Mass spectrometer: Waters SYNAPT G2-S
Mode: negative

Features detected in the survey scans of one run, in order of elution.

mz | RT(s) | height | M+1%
197.0263 | 615 | 1.3e4 | -
292.9854 | 617 | 3.3e4 | -
436.9853 | 617 | 2.9e4 | -
443.2978 | 617 | 2.6e4 | -
284.9112 | 617 | 2.3e4 | -
328.1147 | 617 | 2.2e4 | -
496.9656 | 617 | 2.0e4 | -
498.9813 | 617 | 2.0e4 | -
370.7990 | 617 | 1.7e4 | -
533.1228 | 617 | 1.7e4 | -
208.9827 | 617 | 1.5e4 | -
571.3408 | 617 | 1.4e4 | -
584.9592 | 619 | 8.5e4 | -
375.1324 | 619 | 8.3e4 | -
447.1241 | 619 | 4.0e4 | -
373.1360 | 619 | 3.5e4 | -
474.9727 | 619 | 3.1e4 | -
661.0194 | 619 | 2.5e4 | -
320.9870 | 619 | 2.2e4 | -
558.9773 | 619 | 2.1e4 | -
272.0230 | 619 | 2.1e4 | -
358.9860 | 619 | 2.1e4 | -
356.9932 | 619 | 2.0e4 | -
218.9862 | 619 | 1.9e4 | -
516.9832 | 619 | 1.5e4 | -
279.1614 | 621 | 1.2e5 | 16
194.9071 | 621 | 8.3e4 | -
469.0222 | 621 | 7.7e4 | -
285.2419 | 621 | 7.2e4 | -
339.3524 | 621 | 4.0e4 | -
424.9741 | 621 | 3.5e4 | -
450.9724 | 621 | 2.5e4 | -
196.8916 | 621 | 2.3e4 | -
297.9762 | 621 | 1.6e4 | -
378.0722 | 621 | 1.4e4 | -
309.0998 | 623 | 9.0e4 | 16
374.9778 | 623 | 3.7e4 | -
411.0867 | 623 | 2.7e4 | -
344.8672 | 623 | 2.7e4 | -
336.9770 | 623 | 2.5e4 | -
323.9120 | 623 | 1.8e4 | -
195.9050 | 623 | 1.5e4 | -
514.9750 | 623 | 1.5e4 | -
152.0787 | 623 | 1.4e4 | -
275.1670 | 623 | 1.3e4 | -
303.2310 | 625 | 2.7e5 | -
340.9720 | 625 | 8.2e4 | -
439.1220 | 625 | 4.2e4 | 38
339.0625 | 625 | 2.7e4 | -
452.9682 | 625 | 2.6e4 | -
300.8126 | 625 | 2.5e4 | -
214.8591 | 625 | 2.3e4 | -
275.0217 | 625 | 1.9e4 | -
184.9843 | 625 | 1.9e4 | -
176.8585 | 625 | 1.8e4 | -
434.9784 | 625 | 1.7e4 | -
416.9831 | 625 | 1.6e4 | -
408.9738 | 625 | 1.6e4 | -
529.9751 | 625 | 1.6e4 | -
216.8524 | 627 | 1.6e5 | 24
479.0694 | 627 | 6.2e4 | -
199.8500 | 627 | 5.6e4 | -
274.7895 | 627 | 2.9e4 | -
484.9699 | 627 | 2.3e4 | -
358.9792 | 627 | 2.0e4 | -
318.7790 | 627 | 1.8e4 | -
270.9854 | 627 | 1.5e4 | -
234.0318 | 627 | 1.5e4 | -
276.7838 | 627 | 1.4e4 | -
291.9874 | 627 | 1.3e4 | -
195.0518 | 627 | 1.2e4 | -
353.1415 | 629 | 4.5e5 | 31
307.1919 | 629 | 1.6e5 | 19
296.9752 | 629 | 1.1e5 | -
253.2161 | 629 | 9.2e4 | -
390.9683 | 629 | 7.1e4 | -
292.9811 | 629 | 2.6e4 | -
257.9979 | 629 | 2.1e4 | -
372.9810 | 629 | 1.9e4 | -
264.9842 | 629 | 1.7e4 | -
504.9809 | 629 | 1.7e4 | -
302.8168 | 629 | 1.3e4 | -
190.9296 | 629 | 1.2e4 | -
378.9804 | 629 | 1.2e4 | -
258.8519 | 629 | 1.1e4 | -
112.9850 | 632 | 1.9e5 | -
182.9888 | 632 | 1.8e5 | -
117.9274 | 632 | 1.4e5 | -
337.2021 | 632 | 9.4e4 | 20
341.1366 | 632 | 8.7e4 | -
166.9927 | 632 | 8.5e4 | -
346.9736 | 632 | 7.4e4 | -
634.9545 | 632 | 7.3e4 | -
290.9715 | 632 | 6.8e4 | -
114.9345 | 632 | 4.9e4 | -
118.9272 | 632 | 4.5e4 | -
256.8444 | 632 | 4.3e4 | -
257.8529 | 632 | 3.6e4 | -
284.8398 | 632 | 3.2e4 | -
261.0010 | 632 | 3.0e4 | -
